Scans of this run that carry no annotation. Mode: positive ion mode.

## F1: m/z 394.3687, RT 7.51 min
<productMz>71.0901 85.1044 89.0635 107.0745 113.1353 133.0902 139.0590 148.0630 151.1016 177.1191 183.2177 195.1301 230.1627 252.1763 335.1994 353.2148 377.3409 391.7751</productMz>
<int>0.12 0.30 0.93 0.09 0.08 1.00 0.10 0.10 0.31 0.17 0.10 0.92 0.43 0.07 0.08 0.08 0.16 0.09</int>

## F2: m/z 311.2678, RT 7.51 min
<productMz>105.0383 109.1051 123.1222 149.0653 311.2675</productMz>
<int>0.25 0.05 0.05 0.38 1.00</int>

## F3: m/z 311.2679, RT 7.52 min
<productMz>105.0374 107.0897 109.1051 149.0657 191.0797 256.1712 261.1317 311.2683</productMz>
<int>0.18 0.07 0.05 0.41 0.04 0.05 0.05 1.00</int>

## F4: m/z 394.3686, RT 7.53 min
<productMz>71.0898 85.1052 89.0633 113.1378 133.0915 151.1029 159.1260 177.1191 195.1302 196.1344 230.1635 251.0916 252.1792 277.1069 335.1999 337.2231 353.2142 377.3417</productMz>
<int>0.16 0.27 0.96 0.09 0.97 0.32 0.11 0.11 1.00 0.10 0.24 0.14 0.09 0.09 0.21 0.09 0.13 0.16</int>

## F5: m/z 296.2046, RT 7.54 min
<productMz>139.0575 145.0241 148.0633 161.0710 163.0333 181.0458 183.0850 189.0519 205.0989 207.0615 225.0736 233.0784 251.0892 252.0944 274.1902 275.2009 277.1078 296.2038</productMz>
<int>0.12 0.15 0.07 0.38 0.37 0.21 0.44 0.22 0.36 0.66 0.19 0.43 0.62 0.10 0.12 0.07 0.46 1.00</int>

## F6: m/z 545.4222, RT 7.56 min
<productMz>487.3803 503.3462 543.3638 543.4067 545.4235</productMz>
<int>0.01 0.01 0.01 0.02 1.00</int>

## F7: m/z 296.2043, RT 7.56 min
<productMz>119.0057 139.0573 145.0248 148.0635 161.0715 163.0333 181.0453 183.0848 189.0501 205.0983 207.0620 225.0733 233.0790 251.0909 252.0930 274.1896 277.1070 296.2039</productMz>
<int>0.09 0.14 0.14 0.08 0.43 0.23 0.17 0.29 0.30 0.34 0.53 0.11 0.30 0.63 0.09 0.07 0.46 1.00</int>

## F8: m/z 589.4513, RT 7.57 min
<productMz>409.3609 531.4051 547.3760 587.4363 589.4510</productMz>
<int>0.01 0.01 0.01 0.02 1.00</int>

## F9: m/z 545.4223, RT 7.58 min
<productMz>487.3784 503.3455 543.4072 545.4225</productMz>
<int>0.01 0.01 0.03 1.00</int>

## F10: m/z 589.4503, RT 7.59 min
<productMz>409.3614 547.3715 587.4349 589.4509</productMz>
<int>0.01 0.01 0.02 1.00</int>

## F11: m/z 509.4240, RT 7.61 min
<productMz>71.0892 85.1046 89.0632 117.0938 131.0755 133.0900 134.0939 149.0665 177.1188 178.1221 183.2171 239.1575 274.1896 274.6944 327.2128 460.3232 506.3603 507.3378</productMz>
<int>0.10 0.20 0.89 0.09 0.06 1.00 0.06 0.06 0.32 0.07 0.07 0.07 0.19 0.07 0.16 0.12 0.07 0.11</int>

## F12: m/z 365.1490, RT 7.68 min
<productMz>159.0009 181.0444 233.0800 243.1093 333.2123 362.7497 365.1484</productMz>
<int>0.07 0.08 0.06 0.08 0.06 0.10 1.00</int>

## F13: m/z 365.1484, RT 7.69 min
<productMz>105.0382 116.9921 177.0136 215.0264 333.2130 362.7460 365.1500</productMz>
<int>0.09 0.08 0.06 0.07 0.08 0.07 1.00</int>

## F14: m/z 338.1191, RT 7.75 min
<productMz>98.9779 116.9880 133.1075 134.9991 135.1188 147.1232 159.0008 159.1246 177.0123 195.0248 338.1238</productMz>
<int>0.89 0.17 0.21 0.17 0.14 0.16 1.00 0.27 0.82 0.23 0.89</int>

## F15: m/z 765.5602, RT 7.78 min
<productMz>337.1138 369.3123 449.2699 451.2831 452.2857 761.5293 762.5307 763.5331 765.5598</productMz>
<int>0.02 0.01 0.01 0.04 0.01 0.02 0.09 0.04 1.00</int>

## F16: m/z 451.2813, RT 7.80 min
<productMz>85.1048 89.0626 133.0896 177.1022 205.1638 229.1649 230.1757 233.1601 239.1560 247.1798 395.2158 396.2217 435.3405 448.3238 449.2648 449.3124 449.3393 451.2816</productMz>
<int>0.02 0.05 0.06 0.02 0.05 0.06 0.02 0.06 0.04 0.03 0.09 0.02 0.04 0.08 0.04 0.03 0.04 1.00</int>

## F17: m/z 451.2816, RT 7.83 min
<productMz>89.0633 109.1055 133.0895 163.1174 175.1130 205.1668 215.1482 229.1668 233.1604 239.1544 247.1783 395.2184 435.3404 436.3478 448.3268 449.2750 449.3347 451.2816</productMz>
<int>0.03 0.01 0.04 0.02 0.01 0.08 0.03 0.05 0.08 0.02 0.02 0.10 0.03 0.01 0.03 0.01 0.05 1.00</int>

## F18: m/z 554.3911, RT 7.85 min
<productMz>117.0940 133.0894 177.1197 327.2099 505.3510 551.3776 551.8826 552.3833 554.3907</productMz>
<int>0.01 0.01 0.01 0.01 0.01 0.02 0.01 0.01 1.00</int>

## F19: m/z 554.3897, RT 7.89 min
<productMz>89.0639 117.0949 133.0896 177.1183 327.2123 505.3479 551.3899 551.8847 552.3923 554.3903</productMz>
<int>0.01 0.01 0.01 0.01 0.01 0.01 0.03 0.01 0.01 1.00</int>

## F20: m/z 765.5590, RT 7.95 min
<productMz>133.0893 337.1132 449.3181 450.3192 451.3195 761.9943 762.5442 763.5305 763.9852 765.5581</productMz>
<int>0.01 0.01 0.11 0.04 0.01 0.01 0.01 0.01 0.01 1.00</int>

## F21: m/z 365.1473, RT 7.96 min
<productMz>98.9802 105.0362 116.9889 243.1071 363.3859 365.1479</productMz>
<int>0.03 0.04 0.05 0.04 0.14 1.00</int>

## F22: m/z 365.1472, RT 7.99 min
<productMz>98.9780 105.0343 157.1073 159.0029 243.1067 363.3859 365.1463</productMz>
<int>0.03 0.04 0.05 0.05 0.07 0.11 1.00</int>

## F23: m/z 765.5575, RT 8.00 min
<productMz>89.0615 133.0879 307.2720 337.1097 449.3165 450.3190 451.3249 453.3160 762.5267 762.5627 763.4829 763.5435 765.5587</productMz>
<int>0.01 0.01 0.01 0.01 0.20 0.06 0.02 0.01 0.02 0.02 0.02 0.03 1.00</int>

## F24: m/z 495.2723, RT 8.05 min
<productMz>85.1050 89.0627 133.0897 177.1183 197.2308 283.1856 285.2855 365.2066 383.1415 385.1594 429.3499 439.2062 440.2060 441.2238 442.2318 479.4126 493.3445 495.2718</productMz>
<int>0.06 0.19 0.15 0.05 0.03 0.05 0.03 0.07 0.05 0.14 0.04 0.26 0.05 0.26 0.06 0.04 1.00 0.81</int>

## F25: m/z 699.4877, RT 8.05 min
<productMz>133.0884 215.1325 631.4271 633.4733 634.4863 696.4453 696.4814 696.9503 697.4670 697.9767 699.4869</productMz>
<int>0.01 0.01 0.01 0.04 0.01 0.02 0.01 0.01 0.03 0.01 1.00</int>

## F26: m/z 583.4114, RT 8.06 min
<productMz>85.1034 89.0627 117.0938 133.0898 175.1365 177.1163 221.1443 267.1664 285.2854 337.1202 371.2413 389.2554 559.3429 567.4641 580.4055 580.9053 581.4061 583.4115</productMz>
<int>0.01 0.05 0.01 0.06 0.01 0.03 0.01 0.01 0.01 0.01 0.01 0.01 0.01 0.02 0.01 0.01 0.01 1.00</int>

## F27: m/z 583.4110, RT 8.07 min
<productMz>85.1048 89.0621 117.0949 133.0892 175.1388 177.1167 197.2314 285.2882 329.3127 371.2394 505.3464 559.3480 567.4628 580.4052 580.9024 581.3162 581.4005 583.4115</productMz>
<int>0.01 0.03 0.01 0.05 0.01 0.02 0.01 0.01 0.01 0.01 0.01 0.01 0.02 0.01 0.01 0.01 0.02 1.00</int>

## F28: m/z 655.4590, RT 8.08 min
<productMz>133.0882 215.1326 337.1150 338.1170 339.1185 365.1406 449.3115 589.4436 652.4557 652.9425 653.3800 653.4521 653.8879 655.4592</productMz>
<int>0.01 0.01 0.11 0.12 0.02 0.01 0.01 0.02 0.03 0.02 0.02 0.05 0.01 1.00</int>

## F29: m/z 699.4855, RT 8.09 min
<productMz>89.0624 133.0893 215.1342 308.2751 337.1162 695.5090 696.4809 696.9659 697.4886 697.9247 697.9847 699.4868</productMz>
<int>0.01 0.01 0.01 0.01 0.01 0.01 0.02 0.01 0.02 0.01 0.02 1.00</int>

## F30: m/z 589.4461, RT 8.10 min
<productMz>133.0876 135.1214 149.1070 283.2705 307.2712 317.1821 337.1180 338.1143 411.3798 519.2748 585.9213 586.3699 586.4196 587.4255 587.9090 589.4462</productMz>
<int>0.01 0.01 0.01 0.01 0.01 0.01 0.01 0.01 0.01 0.01 0.01 0.01 0.02 0.06 0.01 1.00</int>

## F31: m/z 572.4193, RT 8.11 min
<productMz>117.0956 175.1374 255.1631 261.1213 313.2057 331.2171 337.1129 365.1447 371.2527 389.2595 447.3040 487.3323 505.3487 519.2477 563.3864 569.4113 569.8777 570.4130</productMz>
<int>0.38 0.24 0.13 0.33 0.16 0.13 0.64 0.32 0.12 0.30 0.22 0.11 0.20 0.12 0.22 1.00 0.24 0.28</int>

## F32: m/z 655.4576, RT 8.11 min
<productMz>215.1363 266.2899 308.2835 309.2798 337.1140 338.1185 339.1195 449.3177 652.4663 652.9384 653.3878 653.4572 653.9023 653.9553 655.4581</productMz>
<int>0.01 0.01 0.01 0.01 0.10 0.10 0.02 0.01 0.02 0.01 0.02 0.06 0.01 0.02 1.00</int>

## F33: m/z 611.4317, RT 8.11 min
<productMz>90.9794 133.0919 337.1132 365.1524 549.3136 562.3723 567.3936 591.3921 591.8914 608.3884 608.4362 608.9242 609.2426 609.3388 609.4274 609.9286 611.4312</productMz>
<int>0.01 0.01 0.01 0.01 0.01 0.01 0.01 0.02 0.01 0.02 0.03 0.01 0.01 0.03 0.06 0.02 1.00</int>

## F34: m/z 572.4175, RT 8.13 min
<productMz>117.0941 157.1066 175.1385 261.1159 313.2063 337.1147 365.1423 389.2644 447.3063 448.3139 505.3439 506.3506 563.3970 564.3953 569.4153 569.8813 570.3555 570.4155</productMz>
<int>0.24 0.14 0.33 0.26 0.15 0.47 0.10 0.21 0.12 0.09 0.24 0.10 0.13 0.09 1.00 0.21 0.10 0.39</int>

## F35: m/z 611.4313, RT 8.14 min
<productMz>157.1015 215.1319 267.1577 317.1782 393.3586 411.3764 562.3789 591.3935 591.8943 592.3910 608.4278 609.3525 609.4275 611.4301</productMz>
<int>0.01 0.01 0.01 0.01 0.01 0.02 0.01 0.02 0.01 0.01 0.05 0.04 0.09 1.00</int>

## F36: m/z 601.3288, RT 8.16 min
<productMz>177.0339 179.0734 259.0408 315.1065 316.1092 443.1942 445.2074 471.1911 472.1931 499.2579 500.2592 501.2732 527.2532 528.2581 545.2646 546.2678 599.4319 601.3297</productMz>
<int>0.02 0.09 0.12 0.33 0.05 0.03 0.02 0.09 0.02 0.09 0.02 0.04 0.14 0.04 0.15 0.04 0.09 1.00</int>

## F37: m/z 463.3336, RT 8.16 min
<productMz>142.0606 460.3717 461.3359 463.3306</productMz>
<int>0.04 0.04 0.96 1.00</int>

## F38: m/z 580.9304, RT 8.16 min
<productMz>152.9981 162.9832 180.9942 199.0061 216.9957 219.0113 235.0065 237.0587 244.9909 263.0021 264.0051 281.0119 291.0715 319.0661 320.0689 375.1299 393.1419 449.2053</productMz>
<int>0.08 0.07 0.45 0.09 0.10 0.09 0.35 0.10 0.18 1.00 0.11 0.04 0.04 0.14 0.04 0.04 0.06 0.08</int>

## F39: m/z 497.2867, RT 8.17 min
<productMz>95.0899 97.1057 137.1018 149.1354 158.9683 269.1465 385.1585 386.1670 441.2221 442.2293 457.3577 494.3421 495.2692 495.3541 495.3729 495.5767 497.2883</productMz>
<int>0.04 0.05 0.04 0.05 0.04 0.08 0.10 0.04 0.53 0.10 0.04 0.05 0.05 0.13 0.14 0.07 1.00</int>

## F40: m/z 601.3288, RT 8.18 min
<productMz>177.0335 179.0727 259.0416 315.1057 316.1087 443.1923 445.2080 471.1891 472.1946 499.2581 500.2613 501.2719 527.2532 528.2552 545.2646 546.2684 599.4293 601.3293</productMz>
<int>0.03 0.14 0.17 0.43 0.06 0.04 0.02 0.11 0.03 0.13 0.03 0.05 0.17 0.04 0.17 0.04 0.05 1.00</int>

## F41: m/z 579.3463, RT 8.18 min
<productMz>152.9986 162.9833 180.9947 199.0065 216.9951 219.0100 235.0068 237.0575 244.9911 263.0024 264.0056 275.0731 281.0156 293.1224 319.0662 375.1318 393.1422 449.2064</productMz>
<int>0.07 0.08 0.54 0.12 0.08 0.09 0.37 0.10 0.19 1.00 0.11 0.04 0.05 0.04 0.15 0.04 0.05 0.06</int>

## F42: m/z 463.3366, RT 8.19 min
<productMz>127.0436 365.2037 460.3252 461.3344 463.3330</productMz>
<int>0.02 0.02 0.03 0.37 1.00</int>

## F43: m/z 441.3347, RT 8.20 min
<productMz>121.1031 133.1045 135.1198 259.0434 340.2808 341.2924 381.3083 423.3422 424.3418 425.3504 439.3606 441.3327</productMz>
<int>0.05 0.06 0.04 0.04 0.04 0.07 0.04 0.16 0.07 0.05 0.10 1.00</int>

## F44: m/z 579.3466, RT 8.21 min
<productMz>152.9987 162.9835 180.9944 199.0064 216.9951 219.0110 235.0070 237.0584 244.9910 263.0024 264.0049 281.0125 291.0686 293.1232 319.0677 375.1314 393.1419 449.2058</productMz>
<int>0.06 0.09 0.49 0.11 0.08 0.08 0.33 0.09 0.18 1.00 0.08 0.04 0.03 0.04 0.14 0.05 0.06 0.08</int>

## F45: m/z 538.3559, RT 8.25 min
<productMz>101.0628 109.1084 177.1183 309.2885 310.2913 325.2050 337.1084 495.3523 535.3516 535.4091 536.3536 536.4159 538.3567</productMz>
<int>0.05 0.02 0.02 0.13 0.04 0.02 0.02 0.03 0.05 0.10 0.04 0.04 1.00</int>

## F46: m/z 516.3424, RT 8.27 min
<productMz>309.2873 310.2859 475.3335 513.3359 514.3367 516.3428</productMz>
<int>0.12 0.03 0.03 0.14 0.05 1.00</int>

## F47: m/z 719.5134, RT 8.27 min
<productMz>283.2737 284.2732 337.1115 715.9879 716.4893 716.9901 717.5285 719.5132</productMz>
<int>0.01 0.01 0.01 0.01 0.04 0.02 0.05 1.00</int>

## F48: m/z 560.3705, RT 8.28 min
<productMz>109.1038 233.1210 261.1479 309.2872 319.1467 557.3789 558.3792 560.3712</productMz>
<int>0.03 0.04 0.08 0.12 0.03 0.19 0.15 1.00</int>

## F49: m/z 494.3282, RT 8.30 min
<productMz>90.9791 309.2896 310.2850 451.3288 491.3205 491.8307 492.3534 494.3295</productMz>
<int>0.06 0.13 0.08 0.09 0.11 0.07 0.16 1.00</int>

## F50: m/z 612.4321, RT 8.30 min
<productMz>117.0944 180.9935 259.0398 269.1418 283.2701 315.1044 389.1820 417.2486 561.2711 608.9122 609.3531 609.4293 609.8623 609.9209 610.3587 610.4379 610.9260 612.4322</productMz>
<int>0.01 0.01 0.01 0.01 0.02 0.01 0.01 0.01 0.01 0.01 0.02 0.03 0.01 0.02 0.02 0.01 0.01 1.00</int>

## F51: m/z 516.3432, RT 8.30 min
<productMz>107.0883 309.2861 310.2905 476.3428 513.3475 514.3789 516.3427</productMz>
<int>0.02 0.08 0.03 0.02 0.12 0.05 1.00</int>

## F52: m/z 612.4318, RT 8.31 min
<productMz>117.0926 175.1362 209.0616 265.1281 269.1448 283.2716 315.1065 317.1804 389.1846 609.3504 609.4250 609.9266 610.3579 610.4395 612.4322</productMz>
<int>0.01 0.01 0.01 0.01 0.01 0.02 0.01 0.01 0.01 0.02 0.03 0.02 0.01 0.01 1.00</int>

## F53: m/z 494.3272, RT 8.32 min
<productMz>125.1010 309.2858 451.3307 452.3307 491.3275 491.3893 492.3817 494.3293</productMz>
<int>0.03 0.10 0.13 0.04 0.08 0.04 0.05 1.00</int>

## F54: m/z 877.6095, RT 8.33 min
<productMz>309.2875 310.2888 875.5683 877.6109</productMz>
<int>0.01 0.01 0.01 1.00</int>

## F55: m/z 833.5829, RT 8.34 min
<productMz>309.2860 310.2911 833.5831</productMz>
<int>0.01 0.01 1.00</int>

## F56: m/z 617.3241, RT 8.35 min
<productMz>179.0722 259.0412 269.1437 275.0362 315.1058 331.1011 389.1797 393.9799 478.0062 540.0179 543.2479 558.0356 561.2603 613.4362 613.9379 614.4396 615.4476 617.3240</productMz>
<int>0.12 0.15 0.24 0.06 0.30 0.06 0.13 0.05 0.11 0.19 0.06 0.10 0.11 0.10 0.49 0.26 0.13 1.00</int>

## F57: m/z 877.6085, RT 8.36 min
<productMz>309.2868 310.2894 874.6403 875.5818 877.6107</productMz>
<int>0.02 0.01 0.01 0.01 1.00</int>

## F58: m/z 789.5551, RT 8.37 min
<productMz>309.2869 310.2894 789.5554</productMz>
<int>0.01 0.01 1.00</int>

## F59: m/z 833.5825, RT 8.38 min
<productMz>309.2856 310.2903 831.5497 833.5825</productMz>
<int>0.01 0.01 0.01 1.00</int>

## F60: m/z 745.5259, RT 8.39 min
<productMz>309.2854 310.2900 745.5276</productMz>
<int>0.01 0.01 1.00</int>

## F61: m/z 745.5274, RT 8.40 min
<productMz>309.2871 310.2906 745.5276</productMz>
<int>0.01 0.01 1.00</int>

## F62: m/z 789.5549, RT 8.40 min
<productMz>309.2866 310.2909 789.5552</productMz>
<int>0.01 0.01 1.00</int>

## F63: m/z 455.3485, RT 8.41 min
<productMz>119.0887 149.1346 159.1239 407.3393 437.3569 438.3601 452.3351 453.3062 453.3576 455.3463</productMz>
<int>0.03 0.04 0.02 0.03 0.07 0.04 0.09 0.04 0.12 1.00</int>

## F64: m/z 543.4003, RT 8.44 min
<productMz>158.9689 249.1551 337.1133 540.3710 540.8719 541.3742 541.4203 541.8573 543.4011</productMz>
<int>0.02 0.05 0.07 0.24 0.13 0.10 0.16 0.02 1.00</int>

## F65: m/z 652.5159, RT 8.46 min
<productMz>89.0622 133.0885 309.2867 310.2903 311.2931 337.1133 338.1167 339.1177 648.9424 649.4485 649.9495 650.4446</productMz>
<int>0.03 0.04 1.00 0.21 0.02 0.67 0.13 0.02 0.02 0.08 0.03 0.02</int>

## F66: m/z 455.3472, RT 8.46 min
<productMz>95.0887 437.3502 452.3327 453.3650 455.3467</productMz>
<int>0.03 0.06 0.03 0.04 1.00</int>

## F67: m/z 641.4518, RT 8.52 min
<productMz>117.0925 175.1401 283.2700 297.2836 305.1648 311.3046 313.2045 325.2083 337.1136 447.3043 638.4473 638.6206 639.4446 639.9203 641.4535</productMz>
<int>0.01 0.01 0.01 0.01 0.01 0.01 0.01 0.02 0.01 0.01 0.01 0.01 0.02 0.01 1.00</int>

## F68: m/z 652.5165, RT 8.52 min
<productMz>133.0907 309.2868 310.2899 311.2938 337.1129 338.1164 339.1196 648.9398 649.4505 649.9487 650.4371</productMz>
<int>0.02 0.60 0.13 0.03 1.00 0.18 0.03 0.04 0.09 0.05 0.04</int>

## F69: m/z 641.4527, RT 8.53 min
<productMz>117.0949 175.1362 297.2864 305.1630 311.3043 325.2060 337.1141 389.2644 638.4258 638.9304 639.4552 641.4519</productMz>
<int>0.01 0.01 0.01 0.01 0.01 0.01 0.01 0.01 0.01 0.01 0.01 1.00</int>

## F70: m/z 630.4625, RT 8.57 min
<productMz>117.0940 157.1080 157.1228 175.1372 233.1808 255.1624 313.2063 331.2169 371.2478 389.2617 447.3002 505.3495 506.3563 563.3932 621.4335 622.4413 627.4503 628.4612</productMz>
<int>1.00 0.19 0.21 0.47 0.28 0.27 0.34 0.26 0.31 0.77 0.67 0.30 0.20 0.36 0.40 0.21 0.95 0.37</int>

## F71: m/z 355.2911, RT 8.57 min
<productMz>353.2735 355.2901</productMz>
<int>0.04 1.00</int>

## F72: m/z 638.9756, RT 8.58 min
<productMz>117.0927 157.1077 175.1389 186.1293 297.2873 309.2902 311.3028 313.2076 325.2083 337.1129 389.2598 447.3029 505.3458 563.3912 621.4330 635.4401 635.4977 637.4361</productMz>
<int>1.00 0.33 0.57 0.40 0.44 0.48 0.31 0.40 0.59 0.53 0.55 0.70 0.42 0.63 0.49 0.42 0.32 0.80</int>

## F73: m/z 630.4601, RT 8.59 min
<productMz>99.0811 117.0941 175.1364 186.1275 233.1787 255.1629 313.2050 331.2165 389.2612 390.2678 447.3026 448.3072 505.3442 563.3892 621.4375 627.4581 627.9272 628.4590</productMz>
<int>0.21 0.71 0.60 0.19 0.28 0.18 0.35 0.41 0.63 0.31 0.72 0.25 0.61 0.63 0.41 1.00 0.24 0.33</int>

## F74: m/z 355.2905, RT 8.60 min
<productMz>130.1602 355.2904</productMz>
<int>0.05 1.00</int>

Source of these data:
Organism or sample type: Homo sapiens
Instrument: impact
Study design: Fecal metabolomics of children and adolescents with type 1 diabetes compared with healthy controls. Stool extracts were analysed by untargeted LC-MS/MS, with solvent, resuspension and no-injection blanks and standard mixes as controls.
Sample: method: C18 reverse phase, positive ESI, Bruker Maxis Impact; material: feces; extract: methanol-water (1:1); clinical group: type 1 diabetes
Study: SEED Grants - - Fecal
Accession: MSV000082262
